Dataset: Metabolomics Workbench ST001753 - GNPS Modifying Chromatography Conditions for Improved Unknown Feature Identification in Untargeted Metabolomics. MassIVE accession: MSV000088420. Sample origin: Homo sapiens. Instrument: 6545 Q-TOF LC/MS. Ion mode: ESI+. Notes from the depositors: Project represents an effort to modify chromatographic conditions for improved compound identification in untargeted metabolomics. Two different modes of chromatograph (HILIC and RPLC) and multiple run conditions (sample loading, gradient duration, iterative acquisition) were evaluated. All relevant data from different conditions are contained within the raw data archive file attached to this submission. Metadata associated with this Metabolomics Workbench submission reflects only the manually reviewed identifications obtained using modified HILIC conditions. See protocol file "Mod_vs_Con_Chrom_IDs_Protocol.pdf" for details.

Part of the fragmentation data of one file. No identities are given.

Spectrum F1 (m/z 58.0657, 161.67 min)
INTENSE:
43.0426
MODERATE:
58.0662

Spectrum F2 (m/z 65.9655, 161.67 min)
INTENSE:
65.9654
MODERATE:
65.9404
FAINT:
65.0108,66.0222,66.1177

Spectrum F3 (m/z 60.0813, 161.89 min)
INTENSE:
44.0502
MODERATE:
43.0182,45.0578
FAINT:
41.0406,42.0343,49.9864,60.0799

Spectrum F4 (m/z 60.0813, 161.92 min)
INTENSE:
44.0505
MODERATE:
43.0180,45.0588
FAINT:
42.0353,43.0419

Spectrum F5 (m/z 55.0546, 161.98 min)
INTENSE:
53.9394
MODERATE:
54.9371
FAINT:
54.1048,55.1299

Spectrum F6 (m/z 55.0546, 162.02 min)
INTENSE:
53.9398,54.9368,55.0049
MODERATE:
54.9469
FAINT:
53.9693

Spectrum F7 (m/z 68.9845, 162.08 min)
INTENSE:
42.0349
MODERATE:
65.9660
FAINT:
40.4928

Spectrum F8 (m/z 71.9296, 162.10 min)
INTENSE:
44.0506,57.0581,71.9299
MODERATE:
42.0340,55.0541,55.9349,56.0494
FAINT:
43.0534

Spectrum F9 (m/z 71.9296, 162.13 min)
INTENSE:
44.0502,55.9353,57.0571,71.9287
MODERATE:
42.0344,44.0135,55.0547,55.9579,56.0492
FAINT:
53.0385,56.2760,57.3074

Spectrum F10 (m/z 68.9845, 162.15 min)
INTENSE:
41.0394,42.0337
MODERATE:
65.9650

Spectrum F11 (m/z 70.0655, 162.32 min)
INTENSE:
40.0281,70.0665
MODERATE:
54.0339,68.0492

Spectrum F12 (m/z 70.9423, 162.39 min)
INTENSE:
53.9398,70.9418
FAINT:
41.0376,55.9362

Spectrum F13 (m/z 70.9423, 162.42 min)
INTENSE:
53.9394,70.9417
FAINT:
43.0170

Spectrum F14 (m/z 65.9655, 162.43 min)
INTENSE:
65.9659
MODERATE:
49.9453

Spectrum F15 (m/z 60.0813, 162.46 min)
INTENSE:
44.0503
MODERATE:
42.0354,43.0188,45.0584
FAINT:
60.0811

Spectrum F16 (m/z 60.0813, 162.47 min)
INTENSE:
44.0501
MODERATE:
43.0188,45.0578,60.0819
FAINT:
44.0130

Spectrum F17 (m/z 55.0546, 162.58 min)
INTENSE:
40.0308

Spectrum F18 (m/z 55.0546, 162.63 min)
INTENSE:
53.9405,54.9376,54.9471
FAINT:
54.9793

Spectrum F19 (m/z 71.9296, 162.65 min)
INTENSE:
42.0347,44.0505,55.9348,56.0495,57.0581,71.9298
MODERATE:
55.0540,55.9562
FAINT:
51.6558,70.0637

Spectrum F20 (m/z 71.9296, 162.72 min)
INTENSE:
42.0345,44.0503,57.0572,71.9290
MODERATE:
55.0540,55.9353,55.9567,56.0496
FAINT:
40.0443,54.9453,55.2064

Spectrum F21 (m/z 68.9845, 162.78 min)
INTENSE:
41.0399,42.0332
MODERATE:
49.9881,55.9340

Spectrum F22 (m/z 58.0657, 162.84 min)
INTENSE:
42.0347,43.0417,58.0660

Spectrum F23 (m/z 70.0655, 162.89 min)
INTENSE:
70.0654
MODERATE:
42.0334,43.0545,44.0489
FAINT:
44.0677,53.9386

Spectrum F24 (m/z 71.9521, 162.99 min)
INTENSE:
42.0343,44.0501,57.0580
MODERATE:
43.0426,53.0391,55.0546,55.9344,70.0648,71.9513
FAINT:
56.0490

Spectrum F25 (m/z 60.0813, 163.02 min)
INTENSE:
43.0183,44.0504,45.0581,60.0816
MODERATE:
42.0344

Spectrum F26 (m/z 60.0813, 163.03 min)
INTENSE:
44.0501
MODERATE:
42.0344,43.0187,45.0580

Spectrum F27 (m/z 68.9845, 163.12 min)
INTENSE:
40.4938,41.0399,42.0354,65.9653
FAINT:
42.0596

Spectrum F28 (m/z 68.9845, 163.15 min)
INTENSE:
41.0386,65.9647
MODERATE:
54.0342

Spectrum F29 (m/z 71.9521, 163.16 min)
INTENSE:
44.0501,55.9347,71.9524
MODERATE:
42.0337,44.0141,56.0501,57.0573
FAINT:
41.0243,42.2064,53.0395,55.9548,56.3635,57.3968

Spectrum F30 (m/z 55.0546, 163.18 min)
INTENSE:
53.9392,54.9399

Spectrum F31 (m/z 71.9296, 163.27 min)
INTENSE:
42.0343,44.0505,55.0540,55.9345,57.0582,71.9300
MODERATE:
56.0486
FAINT:
43.0413,44.8515,57.5294

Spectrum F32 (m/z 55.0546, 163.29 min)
INTENSE:
53.9393
MODERATE:
54.0087,54.9374,54.9454
FAINT:
53.9687,54.0844

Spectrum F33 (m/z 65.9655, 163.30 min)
INTENSE:
65.9658
FAINT:
66.0792,66.1457

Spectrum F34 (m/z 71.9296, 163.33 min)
INTENSE:
44.0502,56.0498,57.0577
MODERATE:
55.9352,55.9561,71.9293
FAINT:
42.0348,54.0335,55.0535,70.0656

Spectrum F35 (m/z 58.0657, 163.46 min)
INTENSE:
42.0340,58.0655
MODERATE:
43.0417
FAINT:
41.4022

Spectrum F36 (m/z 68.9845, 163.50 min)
INTENSE:
41.0269,41.0396
FAINT:
41.0641,41.0755

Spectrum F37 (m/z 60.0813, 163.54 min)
INTENSE:
44.0502
MODERATE:
42.0344,43.0187,45.0574,60.0815
FAINT:
43.0424,49.9873

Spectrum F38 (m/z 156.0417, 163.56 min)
INTENSE:
52.9479,53.0061,72.9372
MODERATE:
51.9399,81.9377,83.9264,99.0418

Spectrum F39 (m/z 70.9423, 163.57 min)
INTENSE:
70.9421
MODERATE:
53.9398,55.9339

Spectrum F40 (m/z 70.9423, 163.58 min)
INTENSE:
53.9393,70.9425
FAINT:
54.0329

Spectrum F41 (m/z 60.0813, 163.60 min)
INTENSE:
43.0190,44.0504
MODERATE:
42.0338,45.0573,60.0802
FAINT:
44.1512

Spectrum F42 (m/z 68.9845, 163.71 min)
INTENSE:
41.0382
MODERATE:
41.0064,41.3467,42.0330,65.9649

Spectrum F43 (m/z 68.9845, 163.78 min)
INTENSE:
41.0393,42.0329,49.9874,55.9340
MODERATE:
65.9645
FAINT:
41.0042

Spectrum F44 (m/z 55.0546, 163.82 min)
INTENSE:
40.0316

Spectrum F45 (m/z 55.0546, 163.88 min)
INTENSE:
53.9395,54.9377
MODERATE:
54.9456
FAINT:
53.9650,54.6123

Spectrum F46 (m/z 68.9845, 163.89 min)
INTENSE:
41.0397

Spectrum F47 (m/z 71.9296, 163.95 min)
INTENSE:
44.0504,55.0542,55.9348,57.0577
MODERATE:
42.0350,56.0485,71.9293
FAINT:
43.9502,55.9564,56.3143

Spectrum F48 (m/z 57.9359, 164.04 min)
INTENSE:
57.9355
MODERATE:
43.0423
FAINT:
42.0347,55.9339,56.0482

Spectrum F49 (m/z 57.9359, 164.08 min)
INTENSE:
57.9352
MODERATE:
42.0345,43.0426
FAINT:
41.0380,43.9532,44.0519,55.9337

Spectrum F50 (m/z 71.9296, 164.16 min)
INTENSE:
42.0341,44.0501,55.0544,55.9342,57.0575
MODERATE:
41.0384,56.0502,71.9281
FAINT:
40.1030,44.1855,57.0932

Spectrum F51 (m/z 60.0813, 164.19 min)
INTENSE:
43.0190,44.0499,45.0583
MODERATE:
44.0148,49.9890,60.0820
FAINT:
41.0277,42.0343

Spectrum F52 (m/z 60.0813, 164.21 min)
INTENSE:
44.0505
MODERATE:
43.0186,45.0586
FAINT:
42.0348,49.9875,60.0797

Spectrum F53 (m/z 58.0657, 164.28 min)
INTENSE:
42.0353,43.0422
MODERATE:
44.0500
FAINT:
56.0487,58.0653

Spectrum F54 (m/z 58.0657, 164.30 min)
INTENSE:
42.0344
MODERATE:
43.0434,58.0655
FAINT:
43.1633

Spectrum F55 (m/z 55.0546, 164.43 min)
INTENSE:
53.9397
MODERATE:
54.9380

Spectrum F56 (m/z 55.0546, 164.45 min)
INTENSE:
53.9395
MODERATE:
54.9474
FAINT:
54.0930,54.9366,55.1225

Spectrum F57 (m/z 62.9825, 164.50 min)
INTENSE:
61.9284,62.9305

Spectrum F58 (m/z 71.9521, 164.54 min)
INTENSE:
42.0349,44.0503,56.0500,57.0583,71.9521
MODERATE:
41.0260,55.0544,55.9351,55.9529,56.9351
FAINT:
43.0548

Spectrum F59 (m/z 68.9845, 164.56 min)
INTENSE:
40.4950,41.0385,55.9348
MODERATE:
42.0325
FAINT:
66.2078

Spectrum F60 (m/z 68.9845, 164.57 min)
INTENSE:
41.0153,41.0395,52.0176,65.9654
MODERATE:
41.4170

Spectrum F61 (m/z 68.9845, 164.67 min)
INTENSE:
42.0347,53.9390

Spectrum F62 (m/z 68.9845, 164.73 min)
INTENSE:
40.4948,42.0333
MODERATE:
40.9869
FAINT:
40.5184,66.0921,66.1082

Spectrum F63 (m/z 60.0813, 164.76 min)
INTENSE:
44.0501
MODERATE:
42.0336,45.0576,60.0816
FAINT:
43.0188,43.0372

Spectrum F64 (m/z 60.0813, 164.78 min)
INTENSE:
43.0182,44.0504,60.0809
MODERATE:
42.0344,45.0586

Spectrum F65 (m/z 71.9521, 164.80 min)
INTENSE:
42.0347,44.0503,56.0499,71.9523
MODERATE:
55.0549,55.9348,57.0582
FAINT:
53.0386,55.9555,56.9344

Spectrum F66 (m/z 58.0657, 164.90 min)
INTENSE:
42.0345,58.0663

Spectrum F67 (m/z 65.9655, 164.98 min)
INTENSE:
65.9658
MODERATE:
56.9653

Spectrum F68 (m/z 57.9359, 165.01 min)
INTENSE:
57.9352
MODERATE:
42.0346
FAINT:
41.0387,43.0409,55.9343,56.0482

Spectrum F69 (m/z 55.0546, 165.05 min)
INTENSE:
41.0261

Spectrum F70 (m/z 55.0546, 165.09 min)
INTENSE:
53.9391,54.9380,54.9464
FAINT:
53.9693,54.9678

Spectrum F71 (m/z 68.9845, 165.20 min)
INTENSE:
42.0342
MODERATE:
40.6134,65.9646

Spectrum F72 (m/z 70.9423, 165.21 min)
INTENSE:
70.9418
MODERATE:
44.0509,53.9394

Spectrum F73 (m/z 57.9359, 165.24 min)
INTENSE:
57.9349
MODERATE:
42.0346
FAINT:
42.5177,43.0412

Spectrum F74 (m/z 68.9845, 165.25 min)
INTENSE:
40.9886,42.0342,53.9389

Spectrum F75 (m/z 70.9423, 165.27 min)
INTENSE:
53.9398,70.9411
MODERATE:
53.9975,54.0337

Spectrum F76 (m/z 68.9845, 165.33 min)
INTENSE:
40.0183,55.9350,57.3237
FAINT:
40.0392

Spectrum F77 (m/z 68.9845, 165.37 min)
INTENSE:
65.9654
MODERATE:
40.9893
FAINT:
53.9387,54.3327

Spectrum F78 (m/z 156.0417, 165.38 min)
INTENSE:
51.9400,65.9434,68.9347,81.9368,82.9431,98.9595,112.0755
MODERATE:
72.9387,114.9481
FAINT:
68.9580,81.9691,112.1187,138.1152

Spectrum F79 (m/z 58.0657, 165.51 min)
INTENSE:
43.0426
MODERATE:
42.0349,58.0655

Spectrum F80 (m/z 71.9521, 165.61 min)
INTENSE:
42.0344,44.0502,56.0498,57.0572,71.9523
MODERATE:
55.0543,55.9345
FAINT:
55.9575

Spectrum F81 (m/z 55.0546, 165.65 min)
INTENSE:
41.7564

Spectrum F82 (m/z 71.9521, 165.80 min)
INTENSE:
42.0345,44.0502,55.0545,56.0498,57.0574,71.9528
MODERATE:
55.9330,55.9571
FAINT:
43.0418

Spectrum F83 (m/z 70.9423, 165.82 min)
INTENSE:
53.9399,70.9419
MODERATE:
42.0418,43.0542,44.0501
FAINT:
54.0869

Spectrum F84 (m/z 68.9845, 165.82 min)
INTENSE:
41.0212,41.0389
MODERATE:
42.0330

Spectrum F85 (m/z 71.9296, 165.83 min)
INTENSE:
44.0504,55.0548,57.0582
MODERATE:
42.0344,55.9352,56.0495,70.0653,71.9288
FAINT:
44.0723

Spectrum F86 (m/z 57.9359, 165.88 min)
INTENSE:
57.9350
MODERATE:
42.0345
FAINT:
41.0383,43.0420,55.9341

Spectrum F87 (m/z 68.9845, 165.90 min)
INTENSE:
40.9877,41.0382,42.0338,55.9337
MODERATE:
49.6870
FAINT:
41.0160

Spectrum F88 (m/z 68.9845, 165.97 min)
INTENSE:
40.4947
MODERATE:
55.9345,65.9901

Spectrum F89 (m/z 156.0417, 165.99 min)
INTENSE:
51.9400
MODERATE:
72.9355,86.9431,94.9586,98.0604,114.9443,138.9460
FAINT:
51.9646

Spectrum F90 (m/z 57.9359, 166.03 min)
INTENSE:
57.9351
MODERATE:
42.0347,43.0425

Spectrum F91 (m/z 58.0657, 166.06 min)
INTENSE:
42.0336,58.0652
MODERATE:
41.0401,44.0498
